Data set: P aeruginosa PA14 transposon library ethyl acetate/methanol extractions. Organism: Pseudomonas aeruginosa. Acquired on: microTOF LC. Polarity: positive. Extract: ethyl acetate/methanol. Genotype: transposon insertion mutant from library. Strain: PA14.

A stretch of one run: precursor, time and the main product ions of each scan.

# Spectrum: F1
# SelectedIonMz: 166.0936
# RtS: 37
#m/z|intensité
77.0348|0.04
78.0479|0.04
79.0554|0.07
91.0571|0.09
93.0724|0.05
103.0558|1.00
104.0596|0.13
105.0470|0.06
120.0823|0.85
121.0861|0.09
//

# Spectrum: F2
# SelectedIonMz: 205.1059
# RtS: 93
#m/z|intensité
91.0580|0.24
115.0531|0.18
118.0668|0.53
132.0836|0.15
142.0662|0.35
143.0730|0.41
144.0835|0.43
146.0614|1.00
159.0905|0.29
170.0623|0.29
//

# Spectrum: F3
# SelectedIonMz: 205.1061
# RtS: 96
#m/z|intensité
115.0546|0.31
117.0620|0.30
118.0664|0.92
130.0679|0.32
131.0739|0.14
142.0643|0.32
143.0746|1.00
144.0806|0.48
146.0614|0.86
170.0662|0.31
//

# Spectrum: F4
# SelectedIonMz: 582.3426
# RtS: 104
#m/z|intensité
84.0866|0.16
129.1041|0.49
196.0799|0.13
212.1085|0.24
215.1437|1.00
240.1288|0.34
343.2296|0.22
368.1963|0.15
424.2367|0.13
465.2334|0.14
//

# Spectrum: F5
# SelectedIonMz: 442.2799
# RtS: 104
#m/z|intensité
70.0649|0.15
86.0984|0.17
116.0721|0.17
133.0618|0.15
169.1332|0.14
185.1689|0.20
213.0881|0.29
230.1143|1.00
231.1198|0.18
244.1303|0.72
//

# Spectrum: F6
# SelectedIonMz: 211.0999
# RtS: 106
#m/z|intensité
107.0527|0.06
115.0922|0.06
144.0690|0.07
167.0687|0.06
168.0693|1.00
169.0742|0.14
182.0854|0.08
183.0921|0.35
196.0653|0.57
197.0680|0.18
//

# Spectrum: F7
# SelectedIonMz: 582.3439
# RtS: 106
#m/z|intensité
129.1028|1.00
167.0852|0.19
212.1084|0.17
215.1403|0.68
216.1451|0.27
240.1259|0.18
241.1419|0.22
343.2343|0.31
351.1642|0.27
465.2446|0.16
//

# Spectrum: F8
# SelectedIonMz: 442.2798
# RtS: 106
#m/z|intensité
147.0799|0.18
169.1358|0.09
173.1291|0.14
197.1278|0.07
213.0945|0.18
227.1098|0.08
230.1157|1.00
231.1140|0.15
233.0708|0.07
244.1321|0.53
//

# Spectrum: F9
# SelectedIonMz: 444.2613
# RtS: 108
#m/z|intensité
86.1008|0.08
130.0512|0.12
147.0765|0.63
173.1293|0.40
213.0867|0.10
227.1055|0.18
230.1128|0.41
231.1184|0.08
244.1310|1.00
245.1330|0.22
//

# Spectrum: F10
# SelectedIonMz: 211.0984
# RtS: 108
#m/z|intensité
139.0489|0.05
168.0676|1.00
169.0739|0.16
179.0577|0.05
181.0777|0.12
182.0816|0.08
183.0939|0.47
184.0932|0.07
196.0637|0.48
197.0690|0.07
//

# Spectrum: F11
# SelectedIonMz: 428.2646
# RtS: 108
#m/z|intensité
70.0702|0.10
130.0430|0.14
147.0761|0.33
157.1354|0.28
187.1126|0.13
211.1423|0.11
227.1017|0.28
244.1315|1.00
245.1352|0.43
409.0794|0.08
//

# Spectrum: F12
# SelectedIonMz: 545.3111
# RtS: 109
#m/z|intensité
144.0614|0.16
171.1178|0.16
199.1060|0.21
203.1019|0.30
215.1366|1.00
230.1145|0.45
298.1644|0.16
314.1217|0.19
316.1837|0.58
331.1598|0.38
//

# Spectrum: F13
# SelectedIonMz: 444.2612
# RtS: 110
#m/z|intensité
147.0759|0.29
169.1364|0.20
173.1328|0.27
197.1253|0.08
199.1042|0.06
201.1197|0.10
227.1015|0.17
230.1120|0.10
244.1303|1.00
245.1304|0.06
//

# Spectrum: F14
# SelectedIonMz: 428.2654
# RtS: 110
#m/z|intensité
129.0977|0.07
130.0549|0.05
147.0787|0.26
157.1332|0.11
167.0934|0.05
187.1125|0.05
197.1215|0.06
227.1065|0.10
244.1315|1.00
245.1361|0.10
//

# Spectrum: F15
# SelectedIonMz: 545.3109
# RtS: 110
#m/z|intensité
119.0811|0.25
169.1411|0.14
195.0796|0.17
213.0898|0.25
215.1409|1.00
216.1436|0.26
230.1153|0.92
231.1185|0.18
316.1931|0.25
331.1717|0.20
//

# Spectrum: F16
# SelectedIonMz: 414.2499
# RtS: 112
#m/z|intensité
70.0679|0.13
86.0986|0.08
130.0516|0.18
143.1205|0.15
147.0786|0.63
213.1232|0.31
214.1302|0.09
227.1045|0.22
244.1314|1.00
245.1313|0.13
//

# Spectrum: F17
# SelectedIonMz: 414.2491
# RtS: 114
#m/z|intensité
116.0738|0.13
143.1196|0.11
147.0788|0.24
171.1440|0.08
183.1524|0.07
197.1302|0.14
213.1237|1.00
244.1299|0.69
245.1284|0.15
356.1345|0.07
//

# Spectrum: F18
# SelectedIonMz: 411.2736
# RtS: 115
#m/z|intensité
86.1003|0.06
110.0742|0.09
116.0709|0.27
143.1217|0.05
171.1495|0.22
185.1037|0.06
213.1251|1.00
214.1270|0.24
215.1260|0.06
244.1266|0.13
//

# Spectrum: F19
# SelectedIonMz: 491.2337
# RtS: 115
#m/z|intensité
171.0720|0.20
182.0453|0.88
229.1548|1.00
230.1620|0.22
244.1283|0.19
246.0473|0.11
263.0671|0.20
341.1886|0.16
342.1793|0.11
409.2263|0.10
//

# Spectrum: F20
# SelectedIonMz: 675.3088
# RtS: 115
#m/z|intensité
70.0648|0.10
147.0674|0.10
233.1296|0.14
235.0891|0.43
244.1277|0.31
245.0842|0.29
314.1328|0.28
332.1479|1.00
333.1568|0.13
417.1888|0.13
//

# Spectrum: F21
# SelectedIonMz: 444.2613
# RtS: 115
#m/z|intensité
86.0944|0.20
128.1042|0.08
130.0526|0.40
147.0776|0.49
173.1326|0.13
197.1302|0.09
227.1047|0.32
231.1000|0.10
244.1304|1.00
245.1231|0.18
//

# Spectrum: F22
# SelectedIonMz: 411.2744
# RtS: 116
#m/z|intensité
70.0673|0.05
72.0832|0.03
84.0837|0.03
116.0736|0.14
171.1525|0.12
213.1237|1.00
214.1230|0.08
215.1344|0.02
//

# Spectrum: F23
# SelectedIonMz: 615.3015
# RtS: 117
#m/z|intensité
129.1026|0.17
150.0588|0.09
209.0942|0.12
240.1354|0.14
247.1121|1.00
248.1167|0.16
351.1676|0.09
358.1418|0.07
369.1781|0.14
376.1549|0.06
//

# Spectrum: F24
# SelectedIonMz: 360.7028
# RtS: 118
#m/z|intensité
84.0772|0.16
110.0738|1.00
116.0720|0.25
129.1048|0.33
166.0568|0.15
176.1170|0.33
185.1212|0.15
209.0584|0.19
244.1311|0.14
319.1447|0.18
//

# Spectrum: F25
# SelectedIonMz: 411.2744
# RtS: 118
#m/z|intensité
70.0649|0.05
116.0732|0.14
125.0709|0.04
171.1469|0.07
209.0854|0.04
213.1281|1.00
214.1295|0.11
244.1275|0.04
304.1172|0.04
361.1079|0.04
//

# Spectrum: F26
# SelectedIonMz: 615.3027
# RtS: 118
#m/z|intensité
129.1039|0.13
150.0614|0.09
209.0937|0.09
240.1347|0.18
247.1107|1.00
248.1184|0.15
286.1449|0.07
351.1695|0.10
369.1779|0.27
376.1489|0.09
//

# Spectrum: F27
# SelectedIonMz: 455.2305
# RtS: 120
#m/z|intensité
70.0655|0.07
84.0415|0.13
129.0698|0.05
167.0932|0.07
181.1004|0.09
195.0796|0.16
215.1416|1.00
216.1403|0.05
217.1521|0.05
245.1257|0.08
//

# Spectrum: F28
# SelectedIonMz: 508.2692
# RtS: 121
#m/z|intensité
110.0706|0.94
166.0649|0.33
215.1359|0.24
227.1154|1.00
373.2014|0.26
391.2128|0.84
392.2114|0.31
419.2044|0.44
420.2011|0.46
437.2155|0.27
//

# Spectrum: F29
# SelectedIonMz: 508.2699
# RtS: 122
#m/z|intensité
86.1014|0.12
110.0739|0.98
209.1047|0.16
227.1149|1.00
228.1211|0.14
251.1505|0.08
254.1523|0.13
391.2089|0.58
392.2148|0.21
419.2039|0.23
//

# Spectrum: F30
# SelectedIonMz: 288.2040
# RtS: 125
#m/z|intensité
72.0852|0.10
86.0983|1.00
87.0968|0.08
129.1018|0.17
155.1165|0.08
171.1128|0.12
175.1111|0.14
176.1040|0.08
215.1381|0.10
228.1062|0.09
//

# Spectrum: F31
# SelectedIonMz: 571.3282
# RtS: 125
#m/z|intensité
133.0643|0.05
170.1224|0.04
197.1370|0.06
213.0915|0.06
215.1393|0.33
225.1263|0.08
230.1144|1.00
231.1145|0.08
243.1345|0.22
324.1907|0.05
//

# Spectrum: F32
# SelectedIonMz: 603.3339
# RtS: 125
#m/z|intensité
136.0765|0.10
147.0758|0.08
197.1263|0.15
227.1015|0.09
233.1292|0.10
244.1318|1.00
245.1244|0.12
261.1273|0.13
360.1917|0.06
407.1926|0.08
//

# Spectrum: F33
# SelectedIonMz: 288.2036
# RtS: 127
#m/z|intensité
86.0982|1.00
112.0909|0.11
116.0652|0.09
118.0851|0.16
121.0689|0.12
129.1018|0.14
154.0835|0.11
175.1105|0.22
215.1455|0.10
223.1468|0.09
//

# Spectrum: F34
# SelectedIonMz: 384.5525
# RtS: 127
#m/z|intensité
110.0756|0.80
147.1141|0.44
155.0880|0.76
167.0833|0.39
215.1372|0.75
235.1218|0.43
244.1701|0.52
249.1008|0.38
259.1358|1.00
266.1252|0.72
//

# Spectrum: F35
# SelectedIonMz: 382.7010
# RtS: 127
#m/z|intensité
110.0724|0.99
155.0921|0.43
195.0751|0.36
207.1258|0.44
215.1401|0.51
217.1296|0.31
244.1689|0.54
249.0995|0.35
259.1371|0.79
266.1254|1.00
//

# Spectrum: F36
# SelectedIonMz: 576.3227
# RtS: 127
#m/z|intensité
101.0732|0.27
110.0743|0.85
217.1231|0.92
223.1582|0.26
235.1209|0.41
266.1212|0.50
314.1712|1.00
315.1673|0.47
363.1791|0.56
428.2099|0.27
//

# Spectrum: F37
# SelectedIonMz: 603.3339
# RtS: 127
#m/z|intensité
147.0819|0.09
169.1378|0.22
197.1352|0.25
233.1326|0.13
235.1213|0.11
244.1304|1.00
245.1314|0.14
261.1211|0.09
314.1629|0.13
326.1811|0.13
//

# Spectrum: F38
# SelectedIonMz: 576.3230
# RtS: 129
#m/z|intensité
101.0735|0.21
110.0742|0.35
217.1224|1.00
235.1213|0.34
259.1386|0.25
266.1262|0.39
314.1721|0.85
315.1539|0.25
363.1796|0.40
364.1865|0.21
//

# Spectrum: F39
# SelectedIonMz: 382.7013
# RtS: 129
#m/z|intensité
110.0721|0.89
155.0926|0.44
167.0806|0.40
195.0763|0.46
215.1348|0.73
217.1228|0.41
244.1684|0.60
249.0977|0.41
259.1374|1.00
266.1267|0.90
//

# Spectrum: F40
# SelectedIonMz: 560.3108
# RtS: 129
#m/z|intensité
86.0985|0.05
110.0745|0.06
169.1017|0.06
203.1055|0.34
217.1202|1.00
218.1225|0.13
229.1521|0.05
231.0989|0.85
232.1063|0.08
330.2024|0.09
//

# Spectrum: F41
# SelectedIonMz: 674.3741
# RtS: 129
#m/z|intensité
143.1194|0.03
147.0800|0.08
227.1024|0.05
233.1282|0.09
244.1320|1.00
245.1310|0.11
261.1210|0.04
268.1681|0.04
407.1848|0.03
504.2421|0.14
//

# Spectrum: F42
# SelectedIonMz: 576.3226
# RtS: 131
#m/z|intensité
110.0727|0.25
155.0913|0.30
217.1225|0.67
235.1199|0.46
266.1264|0.36
314.1708|1.00
315.1591|0.29
363.1777|0.60
364.1827|0.19
419.7203|0.23
//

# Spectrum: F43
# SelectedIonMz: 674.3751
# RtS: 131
#m/z|intensité
147.0790|0.07
227.1047|0.03
233.1284|0.12
244.1308|1.00
245.1336|0.09
261.1237|0.05
268.1639|0.05
407.1924|0.03
504.2445|0.10
505.2502|0.04
//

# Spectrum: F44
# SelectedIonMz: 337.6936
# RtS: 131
#m/z|intensité
70.0699|0.31
72.0829|0.18
130.0493|0.20
136.0780|0.21
143.1200|0.31
147.0747|0.31
166.0957|0.18
227.1077|0.38
233.1310|0.36
244.1320|1.00
//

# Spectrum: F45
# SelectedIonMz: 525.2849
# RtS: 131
#m/z|intensité
70.0702|0.12
86.0966|0.08
147.0773|0.17
201.1331|0.08
217.1166|0.08
227.1011|0.12
244.1314|1.00
245.1310|0.08
266.1135|0.09
314.1813|0.07
//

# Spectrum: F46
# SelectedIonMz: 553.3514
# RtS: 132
#m/z|intensité
70.0635|0.05
147.0788|0.08
183.1492|0.13
197.1306|0.04
211.1467|0.13
212.1464|0.04
244.1296|1.00
245.1264|0.20
310.2126|0.04
343.2189|0.03
//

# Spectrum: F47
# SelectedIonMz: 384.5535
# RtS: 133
#m/z|intensité
70.0682|0.11
110.0739|0.28
127.0898|0.21
155.0861|0.39
156.0851|0.10
215.1405|1.00
216.1445|0.11
235.1199|0.11
266.1265|0.19
272.1610|0.20
//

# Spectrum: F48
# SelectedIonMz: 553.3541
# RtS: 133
#m/z|intensité
70.0648|0.05
147.0788|0.09
183.1500|0.13
197.1293|0.04
211.1456|0.19
212.1451|0.04
227.1070|0.06
244.1308|1.00
245.1259|0.11
310.2101|0.03
//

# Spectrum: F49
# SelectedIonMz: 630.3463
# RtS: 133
#m/z|intensité
129.1025|0.11
147.0765|0.15
227.1032|0.07
244.1323|1.00
245.1298|0.11
284.1216|0.07
369.1904|0.11
387.2133|0.09
391.1936|0.10
415.2209|0.11
//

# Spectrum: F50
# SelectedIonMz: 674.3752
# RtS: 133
#m/z|intensité
147.0835|0.12
217.1181|0.05
233.1262|0.14
244.1295|1.00
245.1300|0.20
261.1279|0.08
264.1619|0.05
268.1652|0.09
272.1676|0.07
504.2507|0.09
//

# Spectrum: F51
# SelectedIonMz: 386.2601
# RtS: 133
#m/z|intensité
70.0682|0.15
110.0745|0.33
127.0876|0.19
155.0832|0.44
169.1338|0.14
215.1412|1.00
235.1194|0.11
259.1371|0.12
266.1255|0.15
272.1623|0.24
//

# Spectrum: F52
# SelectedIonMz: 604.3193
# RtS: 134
#m/z|intensité
136.0756|0.45
169.1349|0.44
197.1285|0.64
227.1021|0.55
233.1301|0.62
261.1238|1.00
262.1255|0.41
326.1718|0.61
360.1888|0.29
489.2373|0.59
//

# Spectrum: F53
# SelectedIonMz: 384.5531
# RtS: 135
#m/z|intensité
70.0666|0.23
110.0729|0.51
127.0883|0.24
155.0869|0.40
215.1403|1.00
235.1191|0.20
259.1374|0.28
266.1259|0.32
272.1609|0.36
314.6584|0.14
//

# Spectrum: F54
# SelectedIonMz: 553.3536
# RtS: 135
#m/z|intensité
110.0743|0.06
120.0801|0.09
136.0764|0.07
147.0770|0.30
183.1531|0.09
211.1402|0.25
229.1568|0.09
244.1314|1.00
245.1214|0.36
246.1218|0.06
//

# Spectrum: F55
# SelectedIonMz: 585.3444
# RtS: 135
#m/z|intensité
169.1368|0.13
199.1079|0.38
208.1012|0.11
217.1143|0.12
227.1055|0.57
229.1218|0.14
242.1501|0.19
344.1835|1.00
345.1812|0.23
355.1612|0.18
//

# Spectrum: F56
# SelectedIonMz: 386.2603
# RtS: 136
#m/z|intensité
110.0733|0.48
127.0879|0.25
155.0874|0.49
215.1414|1.00
235.1215|0.18
237.1275|0.19
259.1373|0.27
266.1283|0.35
272.1582|0.28
363.1772|0.20
//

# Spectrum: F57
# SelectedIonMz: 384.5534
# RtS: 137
#m/z|intensité
110.0742|1.00
138.0675|0.21
155.0901|0.55
215.1403|0.20
217.1239|0.17
221.1029|0.17
237.1272|0.18
259.1341|0.48
266.1266|0.65
363.1850|0.30
//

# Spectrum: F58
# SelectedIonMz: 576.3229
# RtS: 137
#m/z|intensité
211.1476|0.24
217.1230|1.00
235.1223|0.24
259.1392|0.26
266.1241|0.21
314.1735|0.90
315.1614|0.23
331.1643|0.36
363.1748|0.50
428.2148|0.39
//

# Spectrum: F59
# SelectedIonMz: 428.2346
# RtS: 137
#m/z|intensité
207.1230|0.28
215.1369|0.38
235.1165|0.44
252.0835|0.49
266.1301|0.35
269.1070|1.00
296.1656|0.33
302.1532|0.37
316.1450|0.28
324.6584|0.41
//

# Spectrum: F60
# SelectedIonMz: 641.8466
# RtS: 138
#m/z|intensité
183.1514|0.23
217.1170|0.95
226.1236|0.21
235.1196|0.20
244.1336|0.18
269.1097|0.31
314.1746|1.00
315.1901|0.18
428.6952|0.18
472.2417|0.31
//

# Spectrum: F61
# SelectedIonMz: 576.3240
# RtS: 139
#m/z|intensité
110.0750|0.38
175.0923|0.20
211.1481|0.24
217.1228|0.73
235.1214|0.42
249.1036|0.26
266.1286|0.35
314.1738|1.00
315.1665|0.26
363.1845|0.56
//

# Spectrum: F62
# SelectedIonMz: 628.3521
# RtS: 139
#m/z|intensité
155.0845|0.27
186.1255|0.18
187.0675|0.14
243.1309|0.24
284.1260|0.47
285.1265|0.10
318.1682|0.09
369.2119|0.11
415.2199|1.00
416.2178|0.21
//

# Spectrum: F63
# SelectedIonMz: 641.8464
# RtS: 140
#m/z|intensité
198.1253|0.30
217.1181|0.72
226.1205|0.36
244.1308|0.41
269.1051|0.29
314.1705|1.00
355.1577|0.37
363.1732|0.31
380.1711|0.43
472.2490|0.26
//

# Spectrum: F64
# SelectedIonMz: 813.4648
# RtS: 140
#m/z|intensité
171.1135|0.34
183.1522|0.29
217.1221|0.74
229.1506|0.21
294.1793|0.30
312.1913|0.80
318.1673|1.00
496.2745|0.23
528.2985|0.47
597.3198|0.45
//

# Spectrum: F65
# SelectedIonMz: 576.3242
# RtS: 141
#m/z|intensité
183.1517|0.23
217.1228|1.00
235.1208|0.18
248.1419|0.16
249.1006|0.19
266.1245|0.30
314.1714|0.69
363.1831|0.33
558.2548|0.20
573.3093|0.19
//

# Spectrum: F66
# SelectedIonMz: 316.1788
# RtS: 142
#m/z|intensité
70.0628|0.14
86.0944|0.14
140.0832|0.12
183.1273|0.35
200.1514|0.50
212.1083|0.18
213.0900|0.27
270.1315|0.12
272.1379|1.00
273.1354|0.19
//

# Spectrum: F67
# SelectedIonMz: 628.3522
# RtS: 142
#m/z|intensité
155.0842|0.34
186.1312|0.16
213.1679|0.19
243.1336|0.24
244.1349|0.22
284.1280|0.71
318.1670|0.22
329.0865|0.16
415.2171|1.00
416.2205|0.27
//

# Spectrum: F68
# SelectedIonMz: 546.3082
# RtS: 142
#m/z|intensité
70.0702|0.16
116.0757|0.26
183.1521|0.22
225.1124|0.16
233.1307|1.00
234.1300|0.26
261.1248|0.93
262.1327|0.21
279.1346|0.21
286.1779|0.26
//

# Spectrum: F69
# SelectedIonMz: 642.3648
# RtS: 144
#m/z|intensité
143.1213|0.21
198.1266|0.21
217.1222|0.34
226.1199|1.00
227.1183|0.16
244.1337|0.20
314.1703|0.44
315.1708|0.19
355.1584|0.36
472.2388|0.73
//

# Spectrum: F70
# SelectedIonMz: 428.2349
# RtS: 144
#m/z|intensité
155.0819|0.13
215.1405|1.00
266.1233|0.32
269.1095|0.33
276.1080|0.15
284.1254|0.30
316.1386|0.15
324.6613|0.17
380.6763|0.19
397.1750|0.14
//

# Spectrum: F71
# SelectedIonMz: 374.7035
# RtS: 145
#m/z|intensité
129.1017|0.27
130.0872|0.19
147.1133|0.14
167.0823|0.56
185.0925|0.34
217.1334|0.42
226.1532|0.19
233.1025|0.11
244.1666|1.00
245.1589|0.15
//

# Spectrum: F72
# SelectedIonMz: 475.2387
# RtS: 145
#m/z|intensité
70.0691|0.07
104.0546|0.03
126.0571|0.04
171.0793|0.18
172.0763|0.02
183.1512|0.05
219.0826|0.12
229.1556|1.00
230.1588|0.08
284.1214|0.02
//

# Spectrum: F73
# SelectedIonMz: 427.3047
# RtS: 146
#m/z|intensité
110.0694|0.07
116.0705|0.05
169.1323|0.15
185.1640|0.20
211.1448|0.16
213.1569|0.08
215.1401|1.00
284.1248|0.12
328.2197|0.06
380.1664|0.05
//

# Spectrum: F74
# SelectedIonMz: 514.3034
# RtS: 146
#m/z|intensité
170.0559|0.06
187.0688|0.11
229.1553|1.00
230.1554|0.10
231.1582|0.10
266.1181|0.07
267.1093|0.11
270.1349|0.07
379.6789|0.07
423.2200|0.08
//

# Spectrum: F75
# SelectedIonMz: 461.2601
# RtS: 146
#m/z|intensité
70.0701|0.07
104.0535|0.05
112.0760|0.07
157.0983|0.31
205.1004|0.14
229.1562|1.00
230.1583|0.15
244.1314|0.05
263.1338|0.05
315.2098|0.04
//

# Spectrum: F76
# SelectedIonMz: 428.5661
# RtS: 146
#m/z|intensité
70.0688|0.06
72.0807|0.07
86.0982|0.09
110.0711|0.06
169.1309|0.10
185.1655|0.14
215.1398|1.00
216.1419|0.14
345.1743|0.05
397.1664|0.06
//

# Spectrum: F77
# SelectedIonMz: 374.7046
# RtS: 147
#m/z|intensité
70.0666|0.15
86.0986|0.12
94.0653|0.14
130.0871|0.21
147.1152|0.40
167.0834|0.96
185.0934|0.31
210.0799|0.14
217.1353|0.20
244.1648|1.00
//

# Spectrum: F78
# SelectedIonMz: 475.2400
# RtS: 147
#m/z|intensité
70.0648|0.06
126.0554|0.04
153.0658|0.08
171.0763|0.22
211.1437|0.03
219.0811|0.24
226.1197|0.04
229.1552|1.00
230.1610|0.20
289.1440|0.03
//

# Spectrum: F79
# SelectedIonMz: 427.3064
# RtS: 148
#m/z|intensité
70.0689|0.10
86.0987|0.12
110.0756|0.08
169.1354|0.08
183.1496|0.08
185.1682|0.17
211.1431|0.15
215.1408|1.00
216.1434|0.10
397.1633|0.08
//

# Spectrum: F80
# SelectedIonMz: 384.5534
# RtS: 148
#m/z|intensité
70.0680|0.29
110.0728|0.61
155.0937|0.94
207.1233|0.30
235.1232|0.45
249.1045|0.36
252.1392|0.36
259.1393|0.92
266.1280|0.98
363.1723|1.00
//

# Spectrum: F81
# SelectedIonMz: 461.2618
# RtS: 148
#m/z|intensité
70.0648|0.18
156.0278|0.08
157.0991|0.27
205.0988|0.28
229.1552|1.00
230.1581|0.15
243.1819|0.08
263.1376|0.14
316.8186|0.10
360.1953|0.10
//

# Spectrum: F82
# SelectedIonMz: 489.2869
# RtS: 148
#m/z|intensité
70.0687|0.25
136.0762|0.36
183.1521|0.43
211.1421|0.87
229.1529|1.00
233.1267|0.92
261.1269|0.73
263.1359|0.55
279.1308|0.29
376.1873|0.36
//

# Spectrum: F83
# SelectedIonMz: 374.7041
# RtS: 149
#m/z|intensité
94.0671|0.11
120.0857|0.24
147.1118|0.53
167.0814|0.84
185.0907|0.45
197.1295|0.12
217.1358|0.28
226.1533|0.19
233.0955|0.13
244.1661|1.00
//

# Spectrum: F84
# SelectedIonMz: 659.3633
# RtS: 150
#m/z|intensité
171.1165|0.03
217.1334|0.25
227.1049|0.04
245.1156|1.00
246.1190|0.12
268.1646|0.11
387.2371|0.04
392.1794|0.05
489.2358|0.10
490.2310|0.02
//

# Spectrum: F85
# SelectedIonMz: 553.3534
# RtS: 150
#m/z|intensité
183.1452|0.11
200.1425|0.08
211.1412|0.18
212.1052|0.27
229.1562|1.00
267.1365|0.09
309.1483|0.17
325.1878|0.15
326.2071|0.13
440.2535|0.15
//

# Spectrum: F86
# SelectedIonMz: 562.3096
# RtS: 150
#m/z|intensité
104.0552|0.05
130.0886|0.05
175.1107|0.07
185.0936|0.14
187.0847|0.04
203.1012|0.13
229.1544|1.00
230.1596|0.05
245.1207|0.05
360.1932|0.05
//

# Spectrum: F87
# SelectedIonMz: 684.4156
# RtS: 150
#m/z|intensité
185.1645|0.09
213.0874|0.08
215.1403|0.19
230.1147|1.00
231.1141|0.08
243.1362|0.68
244.1362|0.09
329.1867|0.07
356.2200|0.43
357.2213|0.07
//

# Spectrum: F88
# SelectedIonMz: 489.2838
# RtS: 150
#m/z|intensité
70.0692|0.16
116.0650|0.06
136.0765|0.25
183.1503|0.07
211.1487|0.06
229.1547|1.00
230.1571|0.07
235.1467|0.18
245.1288|0.24
263.1370|0.05
//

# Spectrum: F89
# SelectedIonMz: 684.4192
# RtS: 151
#m/z|intensité
86.0967|0.10
215.1397|0.22
230.1158|1.00
231.1150|0.10
243.1355|0.82
244.1350|0.12
329.1838|0.06
356.2185|0.53
357.2215|0.11
455.2846|0.07
//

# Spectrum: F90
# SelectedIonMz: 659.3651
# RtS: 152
#m/z|intensité
70.0680|0.03
171.1115|0.03
217.1353|0.20
218.1399|0.06
245.1176|1.00
246.1198|0.13
268.1672|0.10
387.2378|0.03
392.1814|0.05
489.2318|0.12
//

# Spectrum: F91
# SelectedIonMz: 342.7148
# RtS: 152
#m/z|intensité
70.0674|0.10
72.0851|0.14
86.0979|0.20
102.0543|0.10
139.0914|0.10
213.0857|0.37
214.1394|0.10
215.1401|1.00
230.1146|0.16
243.1341|0.77
//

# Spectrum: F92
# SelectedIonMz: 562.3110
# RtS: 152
#m/z|intensité
175.1073|0.13
185.0966|0.17
201.1149|0.09
203.1035|0.15
217.1164|0.07
229.1580|1.00
230.1578|0.25
263.1374|0.09
360.2007|0.15
361.2048|0.07
//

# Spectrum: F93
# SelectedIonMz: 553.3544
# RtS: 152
#m/z|intensité
98.0633|0.09
200.1365|0.19
211.1440|0.16
229.1549|1.00
239.1240|0.10
325.1772|0.13
326.2050|0.73
327.2131|0.23
343.1912|0.13
440.2440|0.12
//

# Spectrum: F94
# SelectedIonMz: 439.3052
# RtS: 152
#m/z|intensité
70.0664|0.12
86.0980|0.09
183.1529|0.26
195.1161|0.07
211.1434|0.20
229.1541|1.00
230.1592|0.15
302.1308|0.07
326.2095|0.74
327.2072|0.17
//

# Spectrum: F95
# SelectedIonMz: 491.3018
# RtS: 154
#m/z|intensité
70.0694|0.04
72.0853|0.02
120.0841|0.03
136.0774|0.18
183.1518|0.04
200.1402|0.02
229.1554|1.00
230.1609|0.08
235.1437|0.16
344.2201|0.03
//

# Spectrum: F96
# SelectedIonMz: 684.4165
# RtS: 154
#m/z|intensité
213.0886|0.10
215.1426|0.25
230.1144|1.00
231.1160|0.07
243.1359|0.88
244.1345|0.14
329.1928|0.07
356.2199|0.42
357.2270|0.12
455.2921|0.08
//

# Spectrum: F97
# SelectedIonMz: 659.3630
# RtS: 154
#m/z|intensité
70.0675|0.05
217.1336|0.37
227.1032|0.06
245.1174|1.00
246.1201|0.11
268.1595|0.10
392.1852|0.05
489.2298|0.15
490.2389|0.05
657.3314|0.04
//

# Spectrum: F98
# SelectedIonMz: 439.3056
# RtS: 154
#m/z|intensité
70.0675|0.14
136.0812|0.08
155.0981|0.08
183.1532|0.27
211.1464|0.29
212.1430|0.13
229.1560|1.00
326.2074|0.77
327.2143|0.14
328.2205|0.08
//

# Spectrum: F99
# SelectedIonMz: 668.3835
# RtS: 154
#m/z|intensité
184.1104|0.09
195.0792|0.08
201.1274|0.07
212.1051|0.44
229.1564|1.00
230.1626|0.08
309.1477|0.10
326.1787|0.08
440.2510|0.30
441.2449|0.10
//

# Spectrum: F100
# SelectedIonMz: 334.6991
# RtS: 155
#m/z|intensité
110.0745|0.28
141.1010|0.29
156.1047|0.49
167.0818|0.60
168.0830|0.27
201.1267|1.00
212.1043|0.54
229.1538|0.57
239.1404|0.28
309.1454|0.36
//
